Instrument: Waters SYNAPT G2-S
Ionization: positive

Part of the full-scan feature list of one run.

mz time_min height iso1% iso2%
799.540 12.37 9.9e2 - -
725.484 12.37 9.0e2 - -
774.538 12.37 6.9e2 - -
766.123 12.37 6.9e2 - -
742.647 12.37 5.5e2 - -
750.504 12.39 2.0e3 - -
754.504 12.39 1.4e3 - -
736.505 12.39 1.3e3 - -
761.507 12.39 1.3e3 59 -
766.514 12.39 1.1e3 54 -
800.536 12.39 1.1e3 - -
736.707 12.39 1.0e3 - -
781.524 12.39 8.8e2 - -
778.923 12.39 8.7e2 - -
795.147 12.39 8.4e2 - -
785.544 12.39 7.9e2 - -
827.565 12.39 7.1e2 - -
819.554 12.39 6.3e2 - -
732.502 12.41 1.2e3 - -
757.518 12.41 9.4e2 - -
721.665 12.41 7.5e2 - -
141.984 12.41 6.6e2 - -
713.471 12.41 6.5e2 - -
744.492 12.41 6.4e2 - -
768.023 12.41 5.8e2 - -
784.331 12.41 5.3e2 - -
833.558 12.43 6.2e2 - -
739.994 12.43 4.9e2 - -
610.182 12.45 2.9e3 - -
611.184 12.45 1.9e3 56 -
802.535 12.45 7.2e2 - -
822.552 12.45 6.8e2 - -
739.833 12.45 6.7e2 - -
826.552 12.45 6.2e2 - -
765.934 12.45 5.5e2 - -
737.504 12.46 8.1e2 - -
774.947 12.46 7.7e2 - -
789.530 12.46 6.1e2 - -
787.533 12.48 9.4e2 - -
783.527 12.48 7.4e2 - -
760.510 12.48 4.6e2 - -
719.110 12.48 4.5e2 - -
727.493 12.50 1.0e3 - -
761.520 12.51 1.0e3 - -
763.519 12.51 7.0e2 93 -
755.942 12.51 6.4e2 - -
780.950 12.51 6.0e2 - -
728.482 12.51 4.9e2 - -
780.513 12.53 9.8e2 - -
746.483 12.53 7.2e2 - -
847.568 12.53 6.1e2 - -
817.534 12.53 4.7e2 - -
771.510 12.55 6.7e2 - -
868.579 12.55 5.8e2 - -
799.524 12.57 8.8e2 - -
760.497 12.57 8.2e2 - -
813.537 12.57 6.5e2 - -
814.549 12.57 6.4e2 82 -
740.709 12.58 7.6e2 - -
794.527 12.58 6.6e2 - -
807.529 12.58 6.0e2 - -
755.510 12.60 5.8e2 - -
768.739 12.60 5.4e2 - -
791.523 12.62 9.7e2 - -
815.561 12.62 7.6e2 - -
778.726 12.62 6.9e2 - -
816.548 12.63 7.7e2 - -
856.571 12.63 7.2e2 - -
279.093 12.66 1.2e3 - -
719.493 12.66 9.6e2 - -
734.372 12.66 8.7e2 - -
777.732 12.66 7.6e2 - -
812.534 12.66 6.7e2 - -
705.472 12.66 6.4e2 - -
782.522 12.68 8.1e2 - -
800.520 12.68 6.2e2 - -
849.564 12.68 3.8e2 - -
732.489 12.70 7.7e2 - -
741.508 12.70 6.3e2 - -
780.528 12.70 6.3e2 77 -
748.998 12.70 5.8e2 112 -
764.621 12.71 5.2e2 - -
143.960 12.71 4.4e2 - -
777.530 12.73 7.6e2 - -
742.825 12.73 4.6e2 - -
819.680 12.73 4.1e2 - -
760.484 12.73 4.1e2 - -
852.567 12.75 5.7e2 - -
766.290 12.75 5.6e2 - -
774.511 12.77 7.6e2 - -
765.518 12.77 6.2e2 - -
721.907 12.78 4.0e2 - -
139.988 12.80 1.6e3 - -
790.525 12.80 7.4e2 - -
759.502 12.80 6.8e2 - -
872.576 12.80 6.2e2 - -
813.545 12.82 8.0e2 - -
785.518 12.82 6.8e2 - -
754.501 12.82 5.3e2 - -
882.584 12.82 4.9e2 - -
752.500 12.83 5.8e2 - -
701.409 12.85 9.6e2 - -
731.490 12.87 6.4e2 - -
750.512 12.87 5.9e2 - -
229.141 12.89 1.2e3 - -
795.531 12.89 6.6e2 - -
777.514 12.93 7.2e2 - -
760.506 12.93 6.9e2 - -
733.486 12.93 5.8e2 - -
772.516 12.93 5.4e2 - -
750.009 12.93 5.0e2 - -
217.105 12.95 9.4e2 - -
788.526 12.95 8.4e2 - -
811.545 12.95 5.7e2 - -
767.510 12.95 5.0e2 - -
727.482 12.95 4.1e2 - -
775.533 12.95 3.7e2 - -
170.097 12.97 1.1e3 - -
769.518 12.97 7.1e2 - -
753.490 12.97 6.6e2 - -
720.484 12.97 4.5e2 - -
799.529 12.98 6.4e2 - -
761.602 12.98 4.3e2 - -
776.393 12.98 4.2e2 - -
181.117 12.98 4.2e2 - -
768.507 13.00 5.3e2 - -
766.502 13.02 7.7e2 - -
771.520 13.02 6.5e2 - -
796.530 13.02 5.3e2 - -
784.528 13.03 6.1e2 - -
759.627 13.03 4.2e2 - -
745.378 13.03 3.9e2 - -
798.522 13.03 3.9e2 - -
171.150 13.05 6.7e2 - -
765.507 13.05 3.3e2 - -
794.517 13.07 8.0e2 - -
800.539 13.07 7.7e2 - -
100.957 13.09 9.2e2 - -
179.064 13.09 3.3e2 - -
747.497 13.10 5.9e2 - -
716.472 13.10 3.4e2 - -
792.522 13.12 5.7e2 - -
768.388 13.12 4.8e2 - -
751.501 13.15 7.0e2 - -
762.400 13.15 4.7e2 - -
757.508 13.20 1.2e3 - -
144.982 13.23 2.1e3 - -
105.954 13.23 1.9e3 - -
236.168 13.23 1.7e3 - -
350.254 13.23 1.3e3 - -
146.981 13.23 1.3e3 - -
308.207 13.23 9.6e2 - -
777.606 13.23 8.7e2 - -
122.097 13.23 8.5e2 - -
762.504 13.23 6.8e2 - -
748.491 13.23 6.0e2 - -
754.603 13.23 5.1e2 - -
802.531 13.23 5.0e2 - -
136.113 13.23 4.9e2 - -
793.516 13.23 4.8e2 112 -
165.114 13.23 4.8e2 - -
242.925 13.25 2.2e3 - -
125.107 13.25 1.1e3 - -
181.116 13.25 1.1e3 - -
226.952 13.25 8.0e2 - -
814.537 13.25 6.5e2 - -
790.396 13.25 6.3e2 - -
816.794 13.25 5.4e2 - -
731.482 13.25 5.1e2 - -
258.899 13.27 3.3e3 - -
274.873 13.27 3.1e3 - -
326.378 13.27 2.1e3 - -
394.874 13.27 2.1e3 - -
194.118 13.27 1.3e3 - -
750.787 13.27 1.0e3 - -
106.951 13.27 7.9e2 - -
774.512 13.27 6.7e2 - -
332.330 13.29 2.0e3 - -
126.960 13.32 2.7e3 - -
165.991 13.32 2.1e3 - -
115.964 13.34 3.1e3 - -
140.962 13.34 1.0e3 - -
943.004 13.41 2.7e3 - -
974.263 13.44 3.3e3 165 -
1113.098 13.44 2.4e3 - -
974.676 13.44 2.1e3 - -
1123.939 13.44 2.0e3 - -
974.749 13.47 2.5e3 - -
115.965 13.57 5.9e2 - -
141.984 13.57 5.0e2 - -
101.940 13.61 4.2e2 - -
114.972 13.62 7.4e2 - -
139.964 13.62 3.3e2 - -
135.992 13.64 3.8e2 - -
103.956 13.64 3.2e2 - -
217.103 13.64 1.5e2 - -
126.972 13.66 1.9e3 - -
131.951 13.66 7.5e2 - -
392.815 13.66 5.4e2 - -
230.890 13.66 4.5e2 - -
127.980 13.66 2.8e2 - -
217.106 13.66 2.8e2 - -
217.860 13.66 2.7e2 - -
408.785 13.66 2.1e2 - -
184.885 13.66 1.8e2 - -
144.983 13.66 1.6e2 - -
190.934 13.67 5.1e2 - -
124.956 13.67 4.9e2 - -
171.149 13.67 3.3e2 - -
138.992 13.67 3.2e2 - -
145.932 13.67 2.9e2 - -
179.920 13.67 1.6e2 - -
159.957 13.69 1.6e3 - -
172.977 13.69 9.7e2 - -
303.884 13.69 4.8e2 - -
138.960 13.69 2.2e2 - -
127.956 13.69 1.6e2 - -
136.463 13.69 1.5e2 - -
246.862 13.71 3.1e2 - -
177.967 13.71 2.4e2 - -
173.079 13.71 1.4e2 - -
274.887 13.71 1.2e2 - -
145.036 13.71 1.1e2 - -
261.130 13.71 9.7e1 - -
262.857 13.74 1.1e3 - -
201.888 13.74 5.7e2 - -
218.928 13.74 5.0e2 - -
258.885 13.74 3.7e2 - -
138.988 13.74 3.3e2 - -
196.912 13.74 2.8e2 - -
208.945 13.74 2.6e2 - -
233.904 13.74 2.3e2 - -
114.965 13.74 2.2e2 - -
467.810 13.74 1.5e2 - -
131.931 13.74 1.5e2 - -
117.960 13.74 1.1e2 - -
143.970 13.74 1.0e2 - -
247.892 13.75 5.9e2 - -
229.141 13.75 3.8e2 - -
157.961 13.75 1.9e2 - -
193.916 13.75 1.6e2 - -
140.972 13.75 1.6e2 - -
185.891 13.75 1.5e2 - -
112.956 13.77 7.7e2 - -
116.951 13.77 4.7e2 - -
276.884 13.77 3.0e2 - -
167.917 13.77 2.4e2 - -
186.956 13.77 2.3e2 - -
413.271 13.77 1.5e2 - -
179.064 13.77 1.3e2 - -
142.966 13.79 1.5e3 - -
158.962 13.79 5.3e2 - -
117.935 13.79 5.2e2 - -
218.868 13.79 2.5e2 - -
260.885 13.79 2.2e2 - -
127.974 13.79 2.1e2 - -
260.864 13.79 1.9e2 - -
130.977 13.79 1.7e2 - -
201.864 13.79 1.3e2 - -
137.964 13.81 3.2e2 - -
322.889 13.81 3.0e2 - -
145.978 13.81 2.5e2 - -
408.789 13.81 2.2e2 - -
277.888 13.81 1.9e2 - -
174.879 13.81 1.2e2 - -
151.923 13.82 4.4e2 - -
182.081 13.82 9.6e1 - -
196.905 13.84 1.2e2 - -
130.967 13.86 4.8e2 - -
275.889 13.86 4.4e2 - -
223.907 13.86 4.1e2 - -
209.928 13.86 3.8e2 - -
237.935 13.87 4.0e2 - -
191.941 13.87 2.6e2 - -
179.915 13.87 2.0e2 - -
145.030 13.87 1.9e2 - -
218.870 13.87 1.9e2 - -
213.922 13.87 1.4e2 - -
105.004 13.87 1.1e2 - -
173.870 13.87 1.1e2 - -
124.957 13.89 3.9e2 - -
453.785 13.89 2.2e2 - -
245.893 13.89 1.1e2 - -
115.967 13.91 7.9e2 - -
247.893 13.91 4.7e2 - -
236.938 13.91 4.1e2 - -
258.885 13.91 1.8e2 - -
238.935 13.91 8.4e1 - -
167.917 13.93 2.8e2 - -
190.944 13.93 1.4e2 - -
183.956 13.93 1.3e2 - -
230.895 13.94 1.5e2 - -
116.029 13.94 1.0e2 - -
108.961 13.94 9.2e1 - -
234.864 13.96 2.8e2 - -
208.943 13.96 2.5e2 - -
140.962 13.96 1.6e2 - -
250.902 13.96 1.1e2 - -
414.271 13.96 6.9e1 - -
207.987 13.98 3.2e2 - -
179.918 13.98 2.6e2 - -
219.898 13.98 2.5e2 - -
124.977 13.98 1.5e2 - -
156.995 13.98 7.9e1 - -
181.932 14.01 3.2e2 - -
223.904 14.01 2.5e2 - -
179.990 14.01 1.6e2 - -
392.820 14.01 1.5e2 - -
174.876 14.01 9.8e1 - -
181.985 14.01 7.3e1 - -
151.922 14.02 5.0e2 - -
144.034 14.02 2.0e2 - -
150.964 14.02 1.7e2 - -
131.003 14.04 3.8e2 - -
139.989 14.04 3.1e2 - -
194.118 14.04 2.5e2 - -
149.015 14.04 1.4e2 - -
255.942 14.04 1.1e2 - -
193.918 14.06 2.0e2 - -
173.079 14.06 1.7e2 - -
195.089 14.06 1.1e2 - -
223.912 14.07 2.1e2 - -
280.097 14.07 1.8e2 - -
110.008 14.07 7.8e1 - -
262.855 14.09 3.0e2 - -
121.020 14.09 1.8e2 - -
141.984 14.09 1.7e2 - -
289.915 14.09 1.6e2 - -
273.893 14.09 1.1e2 - -
357.843 14.09 8.7e1 - -
120.023 14.11 1.0e2 - -
109.969 14.11 9.3e1 - -
114.959 14.13 2.0e2 - -
138.972 14.13 1.8e2 - -
111.969 14.13 1.8e2 - -
213.923 14.13 1.1e2 - -
112.978 14.13 1.1e2 - -
279.864 14.14 1.4e2 - -
186.958 14.14 9.5e1 - -
131.962 14.16 1.6e2 - -
217.107 14.16 1.4e2 - -
144.035 14.16 1.1e2 - -
117.978 14.16 7.7e1 - -
233.902 14.18 2.2e2 - -
392.817 14.19 3.8e2 - -
268.910 14.19 3.3e2 - -
139.963 14.19 2.0e2 - -
153.068 14.19 1.8e2 - -
141.936 14.19 1.8e2 - -
126.989 14.19 1.6e2 - -
138.964 14.21 2.8e2 - -
194.927 14.21 1.1e2 - -
262.857 14.23 3.6e2 - -
115.968 14.23 3.1e2 - -
229.141 14.23 2.7e2 - -
173.984 14.23 2.2e2 - -
170.096 14.23 2.0e2 - -
163.041 14.23 1.8e2 - -
179.064 14.23 1.5e2 - -
152.980 14.23 1.5e2 - -
130.976 14.23 1.2e2 - -
240.023 14.23 1.1e2 - -
146.030 14.23 8.5e1 - -
179.991 14.25 2.1e2 - -
129.984 14.25 7.6e1 - -
142.967 14.27 5.4e2 - -
171.148 14.27 2.2e2 - -
245.893 14.27 1.9e2 - -
132.004 14.27 1.2e2 - -
101.964 14.27 1.0e2 - -
219.898 14.29 1.5e2 - -
328.877 14.29 9.1e1 - -
272.884 14.29 8.5e1 - -
208.980 14.31 1.5e2 - -
156.993 14.31 1.0e2 - -
267.951 14.33 1.4e2 - -
303.883 14.33 1.4e2 - -
250.952 14.33 1.1e2 - -
183.114 14.33 1.1e2 - -
106.992 14.34 6.0e2 - -
392.814 14.34 2.9e2 - -
277.892 14.34 8.5e1 - -
131.004 14.36 4.4e2 - -
195.088 14.36 1.7e2 - -
245.080 14.36 1.4e2 - -
218.870 14.36 7.9e1 - -
250.899 14.36 7.9e1 - -
160.962 14.38 2.0e2 - -
184.968 14.38 1.1e2 - -
161.096 14.40 1.8e2 - -
226.901 14.40 1.4e2 - -
152.980 14.41 1.1e2 - -
140.996 14.41 1.1e2 - -
144.037 14.41 9.8e1 - -
182.962 14.43 2.5e2 - -
190.946 14.43 1.4e2 - -
163.040 14.43 1.4e2 - -
160.966 14.45 2.3e2 - -
101.988 14.45 9.2e1 - -
276.884 14.46 2.6e2 - -
